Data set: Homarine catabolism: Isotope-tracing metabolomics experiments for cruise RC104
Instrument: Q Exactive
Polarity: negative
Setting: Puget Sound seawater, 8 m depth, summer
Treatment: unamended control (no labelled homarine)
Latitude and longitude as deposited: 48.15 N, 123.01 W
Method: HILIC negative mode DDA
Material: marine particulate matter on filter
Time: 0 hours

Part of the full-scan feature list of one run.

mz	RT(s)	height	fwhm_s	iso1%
181.9581	1478	8.3e4	10	-
455.8473	1478	7.7e4	18	-
90.9901	1478	7.5e4	9	-
163.4977	1479	8.7e4	9	-
162.4231	1479	7.5e4	22	-
348.8935	1480	9.4e4	13	-
184.0720	1480	7.1e4	11	-
383.8890	1480	6.2e4	12	-
683.8149	1481	9.2e4	6	-
411.8834	1481	9.1e4	11	-
206.0678	1482	7.6e4	8	-
304.4032	1483	9.5e4	15	-
121.0283	1483	9.4e4	13	-
214.0731	1483	7.3e4	5	-
174.0413	1483	7.3e4	5	-
599.8328	1483	7.1e4	6	-
251.4207	1483	6.6e4	10	-
61.0031	1483	5.9e4	9	-
580.8128	1484	8.7e4	5	-
206.0566	1484	8.2e4	6	-
129.9746	1484	7.5e4	18	-
486.8539	1484	7.3e4	4	-
128.0090	1484	6.9e4	11	-
376.8812	1485	8.1e4	9	-
235.0835	1485	7.4e4	15	-
89.0344	1485	6.6e4	11	-
322.3934	1486	9.5e4	11	-
508.8474	1486	6.9e4	8	-
75.0187	1487	9.0e4	13	-
164.0820	1487	8.7e4	13	-
162.4232	1487	7.5e4	5	-
134.9720	1487	7.5e4	9	-
100.0221	1488	9.0e4	8	-
390.3715	1488	8.8e4	7	-
125.9793	1489	9.2e4	9	-
83.0319	1489	7.2e4	13	-
760.7495	1494	8.6e4	8	-
348.8933	1494	8.5e4	9	-
169.9673	1494	6.8e4	6	-
